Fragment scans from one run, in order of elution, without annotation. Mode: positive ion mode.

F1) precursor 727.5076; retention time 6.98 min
81.0345[2]
115.1119[3]
117.0905[4]
167.0985[3]
214.1542[6]
279.1544[2]
289.2300[3]
320.3389[2]
327.0761[2]
343.2184[3]
396.0443[2]
497.2711[2]
609.4001[4]
619.4362[3]
664.4463[7]
665.4954[6]
685.4337[8]
686.4381[5]
687.4299[3]
707.6529[2]
716.4638[3]
723.9861[3]
724.5737[3]
725.0265[4]
725.0590[4]
725.5235[4]
725.7169[2]
727.5039[100]

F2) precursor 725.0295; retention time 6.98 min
99.0769[9]
101.0688[9]
133.0984[9]
157.1234[9]
173.1542[42]
173.2047[10]
195.8028[10]
289.2117[12]
354.0438[10]
395.0252[13]
439.2195[13]
485.7989[9]
495.2656[16]
551.3257[27]
552.3413[16]
557.2667[10]
607.3889[55]
608.3850[33]
655.0104[9]
663.4534[100]
664.4576[35]
665.4587[24]
673.2112[9]
685.4348[29]
686.4321[11]
721.4620[12]
722.4523[9]
725.0350[33]

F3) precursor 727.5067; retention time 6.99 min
81.0263[3]
115.1062[6]
173.1523[3]
214.1541[3]
232.1994[3]
233.1771[2]
271.2291[1]
272.1980[2]
289.2437[2]
299.2630[2]
451.3117[2]
464.9724[2]
495.2506[3]
496.2560[1]
497.2663[1]
607.3869[2]
664.4571[4]
665.4724[2]
685.4362[7]
686.4418[2]
707.6713[2]
723.5919[2]
724.1282[2]
724.7489[2]
725.0320[8]
725.4817[2]
725.5316[11]
727.5073[100]

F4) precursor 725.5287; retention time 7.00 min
115.1070[25]
133.0846[11]
173.1488[13]
185.1255[25]
231.1937[10]
243.1748[28]
258.1360[11]
272.1983[25]
289.0966[11]
347.2755[12]
440.2092[11]
485.3456[11]
495.2599[27]
496.2587[24]
496.2989[13]
551.3327[27]
552.3350[36]
607.3301[10]
607.3885[37]
625.4706[11]
663.4497[100]
664.4543[29]
666.4768[11]
679.4537[11]
685.4263[19]
688.6993[14]
723.0582[14]
725.5283[34]

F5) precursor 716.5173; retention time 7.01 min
81.0259[48]
101.0916[10]
115.1087[65]
117.0855[25]
118.0921[10]
173.1534[100]
174.1541[10]
175.1295[8]
185.1329[50]
214.1552[54]
215.1581[17]
231.1974[37]
233.1695[17]
234.1765[9]
243.1762[63]
249.2105[10]
253.8442[8]
272.1939[21]
272.7015[9]
291.2282[11]
301.2174[27]
347.2881[9]
371.2374[15]
429.2773[8]
487.3246[17]
545.3683[11]
713.5441[21]
714.5646[11]

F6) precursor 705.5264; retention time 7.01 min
99.0766[10]
115.0716[14]
115.1072[40]
116.1096[7]
117.0879[100]
118.0927[8]
137.1073[6]
173.1511[51]
174.1436[8]
175.1328[62]
176.1337[5]
177.1622[6]
231.1563[6]
232.1792[13]
233.1752[31]
252.9524[7]
267.1664[7]
273.2045[6]
291.2166[29]
337.1034[8]
357.1923[8]
365.1368[63]
366.1386[6]
389.1900[6]
473.9894[7]
475.2837[6]
552.4329[7]
702.5641[6]

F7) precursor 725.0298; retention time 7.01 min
175.1449[11]
185.1344[13]
229.1515[10]
243.1765[12]
251.0930[11]
293.2067[10]
301.2084[14]
309.2500[13]
310.2410[10]
357.2362[10]
439.2119[10]
495.2687[14]
496.2928[15]
524.5112[10]
551.3146[15]
551.3450[17]
552.3329[18]
607.3902[39]
608.3965[27]
663.4515[100]
664.4596[44]
665.4561[15]
666.4999[10]
685.4444[38]
686.4425[12]
722.5426[22]
723.4609[19]
725.0337[34]

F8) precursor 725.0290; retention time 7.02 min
95.0448[10]
97.0614[10]
98.0607[11]
115.1072[13]
173.1481[10]
175.1368[14]
185.1292[13]
191.9723[12]
301.2316[15]
337.1048[14]
365.1294[12]
429.2866[13]
439.2024[15]
495.2683[35]
496.2783[16]
525.2851[13]
551.3303[41]
552.3326[10]
607.3855[61]
608.3729[10]
608.4133[28]
609.4180[13]
663.4575[100]
664.4550[70]
665.4482[18]
685.4297[21]
717.5201[19]
725.0294[45]

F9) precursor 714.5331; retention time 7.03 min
81.0259[26]
101.0917[14]
115.1083[35]
116.1116[16]
173.1525[100]
174.1556[9]
175.1353[17]
185.1325[33]
214.1504[59]
231.1942[25]
233.1708[14]
243.1749[41]
271.1036[8]
272.1977[38]
289.2263[11]
301.2125[8]
301.7211[9]
330.2445[9]
339.2496[10]
366.3041[9]
387.2647[8]
405.2704[9]
408.2415[9]
429.2753[15]
487.3220[21]
543.3795[9]
601.4331[11]
705.1291[8]

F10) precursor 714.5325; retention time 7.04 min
81.0246[17]
101.0921[11]
115.1089[61]
117.0876[24]
118.0910[9]
149.0870[8]
171.0657[10]
173.1530[100]
185.1366[31]
192.1774[8]
214.1528[95]
231.1951[31]
233.1741[9]
243.1768[24]
255.0560[8]
272.1968[31]
289.2400[9]
301.2230[19]
325.2840[8]
347.2867[17]
364.4174[8]
369.2728[14]
371.2453[18]
397.1862[10]
429.2902[12]
445.3203[9]
711.6091[8]
712.5406[11]

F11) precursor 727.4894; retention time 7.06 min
115.1010[51]
155.0524[40]
220.1360[56]
232.1920[31]
243.1718[41]
268.2308[36]
289.2214[44]
294.1448[31]
322.2933[38]
331.1982[34]
365.1310[58]
385.1621[34]
411.1608[34]
451.8200[32]
503.3376[32]
544.4028[40]
552.3328[47]
608.3785[34]
630.9329[38]
663.4354[46]
664.4534[81]
665.4564[45]
685.4309[100]
719.5490[41]
720.3533[38]
725.0247[85]
725.5163[48]
725.6743[38]

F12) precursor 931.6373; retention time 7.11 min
117.0883[9]
117.9537[11]
173.1136[10]
175.1292[10]
178.9940[11]
189.1368[12]
201.0130[9]
259.8316[9]
267.0412[12]
316.1932[9]
331.2267[11]
431.0968[17]
446.2761[9]
502.9070[10]
609.1110[10]
634.1016[11]
671.6384[10]
672.4188[12]
679.5020[13]
755.1693[12]
764.3528[10]
824.9713[10]
885.5471[13]
909.6484[10]
912.6366[10]
929.1785[22]
929.7685[10]
931.6509[100]

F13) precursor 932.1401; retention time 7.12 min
135.0793[7]
149.0566[8]
207.0142[5]
243.0046[5]
244.1574[15]
289.2034[5]
310.6905[5]
331.2371[6]
385.3296[5]
447.2766[5]
475.3008[8]
484.7781[8]
619.3945[6]
737.4482[5]
737.5233[5]
740.0764[6]
776.1570[7]
789.6711[5]
793.5040[8]
883.9988[7]
892.2131[6]
927.0866[5]
929.1390[6]
929.1784[11]
929.6624[7]
930.1654[11]
930.6325[16]
932.1362[100]

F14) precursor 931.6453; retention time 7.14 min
81.0259[9]
99.0811[6]
175.1301[3]
194.0818[3]
206.1393[6]
224.0691[4]
270.1531[4]
279.0906[4]
284.2667[4]
309.2867[4]
345.2365[7]
407.3069[7]
447.3006[5]
505.1077[5]
506.0565[3]
619.3938[4]
621.4212[11]
641.4897[4]
661.2596[4]
677.4531[4]
737.4901[4]
796.5377[5]
851.5665[3]
853.5131[3]
921.3865[4]
929.1671[8]
929.6644[10]
931.6417[100]

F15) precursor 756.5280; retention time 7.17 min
115.0646[7]
117.0869[22]
175.1311[7]
227.1378[8]
244.1663[14]
253.2211[7]
267.1808[13]
292.2339[8]
302.2092[17]
303.2124[7]
325.2030[9]
351.2237[8]
382.2805[7]
403.3040[7]
408.2628[7]
438.2854[9]
438.7919[17]
455.3192[8]
467.3027[14]
467.8017[9]
524.8481[7]
525.3478[12]
554.3562[7]
554.8624[8]
679.4815[7]
754.0496[16]
754.6551[8]
756.5261[100]

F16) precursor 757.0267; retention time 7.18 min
108.0807[6]
117.0887[8]
137.1039[7]
143.0629[6]
175.1301[11]
186.1172[10]
214.1530[6]
215.1679[6]
240.0579[5]
244.1612[9]
247.8321[6]
273.1892[8]
284.8745[6]
287.1988[8]
342.9114[11]
437.7739[6]
438.2846[13]
447.2935[9]
496.3358[6]
497.3626[10]
534.8787[6]
545.3628[8]
548.3310[6]
563.3784[7]
583.3912[8]
754.0469[10]
754.5438[10]
757.0350[100]

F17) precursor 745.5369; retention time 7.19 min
81.0262[20]
99.0749[17]
101.0931[13]
108.0833[30]
115.0708[22]
115.1081[31]
117.0869[100]
137.1045[18]
166.1253[25]
173.1157[13]
173.1541[51]
175.1293[27]
180.9840[13]
195.1493[29]
214.1538[39]
224.1615[11]
233.1756[37]
243.1754[48]
272.1996[16]
290.2306[11]
291.2172[23]
301.2164[21]
349.2575[13]
429.2832[17]
541.3869[12]
679.4461[13]
724.5757[12]
743.5444[13]

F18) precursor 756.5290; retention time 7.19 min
95.0578[3]
101.0922[4]
115.1086[4]
117.0734[4]
173.1555[6]
195.0738[3]
233.1747[4]
243.1850[4]
244.1667[6]
248.1629[3]
267.1669[3]
267.8532[4]
347.7123[3]
363.9208[5]
364.2465[3]
409.2777[5]
438.2939[5]
447.2915[4]
478.4629[3]
496.8335[6]
551.3183[4]
554.3767[4]
652.4453[3]
679.4728[4]
737.5416[3]
754.0508[10]
754.5621[12]
756.5254[100]

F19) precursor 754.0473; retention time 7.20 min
99.0758[31]
117.0863[60]
157.0990[47]
176.1336[39]
177.1196[46]
195.1517[89]
214.1525[35]
224.1636[39]
253.1917[47]
270.9946[30]
298.8845[51]
325.2193[33]
330.2486[41]
332.2184[39]
360.7570[41]
383.2643[40]
436.9985[39]
463.3909[39]
478.4165[42]
505.2989[31]
563.3681[36]
564.3881[34]
616.0206[31]
622.4357[36]
668.4579[33]
673.4206[33]
747.2133[33]
754.0416[100]

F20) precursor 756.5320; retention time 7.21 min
99.0771[6]
101.0910[4]
115.1083[3]
117.0889[4]
231.1983[5]
253.1031[3]
264.1913[3]
267.1691[3]
289.8439[3]
302.2385[3]
305.8836[4]
325.2307[6]
335.2533[2]
380.2448[3]
380.7475[3]
438.2802[4]
445.2420[3]
467.8036[4]
505.3346[4]
525.8742[3]
552.9013[3]
612.4181[5]
699.4766[4]
737.5077[4]
746.0261[3]
754.0455[14]
754.5667[6]
756.5294[100]

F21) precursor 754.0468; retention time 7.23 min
101.0589[48]
115.0719[39]
115.1084[67]
117.0884[56]
157.0974[44]
157.1295[49]
173.1538[58]
175.1331[58]
185.1472[67]
215.1415[51]
224.1763[36]
243.1768[44]
244.1912[36]
273.1868[58]
274.1973[38]
275.8942[46]
298.7418[42]
318.2169[42]
361.2433[35]
401.2045[36]
437.2832[62]
600.9291[55]
602.7523[47]
603.4042[76]
611.9039[39]
612.4154[59]
738.5013[36]
754.0560[100]

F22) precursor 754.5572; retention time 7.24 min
115.0729[100]
127.0710[36]
137.1047[35]
173.1520[82]
177.1226[36]
206.1378[41]
214.1506[67]
233.1760[95]
247.8292[80]
267.1783[34]
299.0849[38]
359.2595[49]
363.9051[32]
365.1319[32]
379.2656[46]
380.7475[39]
408.3674[32]
410.2740[33]
438.2895[54]
448.2986[41]
496.8397[51]
505.3232[39]
524.3342[33]
546.3737[41]
679.8854[33]
751.5673[47]
752.5826[38]
754.5483[78]

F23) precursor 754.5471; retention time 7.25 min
77.0479[19]
81.0281[21]
101.0920[45]
166.1285[18]
173.1541[21]
177.1171[18]
186.1207[26]
206.1360[22]
214.1523[45]
218.1245[18]
233.1730[43]
248.1599[22]
267.1727[18]
272.1984[34]
301.2203[18]
375.9396[28]
409.2590[18]
437.2787[22]
438.2897[30]
447.2871[21]
496.3373[21]
496.8253[30]
553.8582[24]
563.3676[21]
679.4705[24]
712.3978[24]
719.4877[20]
754.5517[100]

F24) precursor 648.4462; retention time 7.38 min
113.0579[6]
118.0882[5]
123.1152[6]
127.0054[9]
158.1014[6]
167.1055[6]
233.1662[7]
257.1982[6]
274.1709[7]
283.2633[6]
283.2787[6]
291.1795[8]
307.1094[7]
335.0878[7]
337.1043[100]
338.1158[10]
363.2666[6]
365.1817[6]
373.0533[10]
417.3890[7]
425.2859[6]
426.8797[6]
549.2778[7]
560.7795[7]
622.4119[6]
645.4161[8]
646.6025[6]
648.4423[18]

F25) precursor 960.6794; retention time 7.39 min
148.9711[8]
207.0993[6]
225.1154[7]
257.2316[8]
261.9780[5]
284.0406[10]
333.0103[6]
356.0667[7]
358.9996[8]
360.0390[7]
407.3036[7]
429.0842[8]
450.2473[7]
463.9731[6]
588.5570[7]
621.4115[6]
745.0126[6]
794.5479[6]
803.5431[6]
823.9751[6]
853.5372[7]
921.0828[9]
955.3206[6]
958.0165[7]
958.1586[7]
958.2053[6]
959.1682[12]
960.6679[100]

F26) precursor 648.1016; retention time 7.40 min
83.0827[4]
117.0894[4]
122.0028[4]
123.0361[5]
136.0849[5]
139.0824[6]
157.1000[4]
162.0186[6]
217.1051[5]
247.2475[4]
251.1024[4]
267.1696[5]
282.0833[3]
283.0623[4]
287.1170[4]
291.2152[8]
337.1050[100]
338.1039[10]
411.2103[4]
447.2980[5]
456.3385[4]
561.8057[3]
587.5384[8]
598.5038[4]
644.5933[9]
646.2361[4]
646.3148[6]
648.1068[36]

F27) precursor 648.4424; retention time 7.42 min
175.1424[6]
191.9698[6]
217.0990[12]
229.8295[6]
247.8177[9]
248.1656[20]
269.1305[7]
286.1385[6]
337.0573[6]
337.1045[100]
338.1037[16]
364.0280[7]
383.3407[7]
402.2117[6]
426.9944[6]
428.0753[7]
455.2596[9]
496.3222[6]
570.8314[7]
577.3914[7]
587.5707[7]
588.5534[6]
604.0369[6]
618.8361[6]
643.2390[6]
645.5040[7]
645.6379[10]
648.4419[80]

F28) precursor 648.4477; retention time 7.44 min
97.0665[4]
157.1223[6]
175.1300[6]
213.1111[5]
233.1279[5]
267.1693[6]
297.1159[6]
301.0869[6]
337.0530[6]
337.1046[100]
338.1079[15]
364.2148[4]
389.2372[4]
405.3483[5]
438.7932[5]
447.2876[4]
552.1900[7]
556.0471[4]
563.3874[4]
565.2225[5]
583.0141[4]
586.5466[5]
587.5582[10]
630.4698[4]
640.4233[5]
643.5017[6]
645.3433[5]
648.4418[65]

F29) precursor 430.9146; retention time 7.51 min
90.9716[24]
148.0923[3]
158.9629[9]
162.9444[4]
167.1275[4]
169.9771[3]
174.0860[3]
200.8420[3]
226.9515[100]
250.0491[3]
294.9353[5]
297.2406[4]
306.9631[4]
311.2995[14]
312.3050[3]
318.8034[3]
333.0939[4]
345.1155[4]
365.1440[3]
372.0085[5]
375.1346[4]
377.8297[4]
385.0115[4]
387.0262[5]
406.0302[3]
428.0334[3]
428.1480[4]
428.3684[3]

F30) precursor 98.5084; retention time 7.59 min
77.9937[13]
87.0000[100]
90.9446[10]
96.0059[63]
97.0001[5]

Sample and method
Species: Homo sapiens
Mass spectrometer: maXis
Sample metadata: clinical group: healthy; material: skin
Study: DrugMetabolism
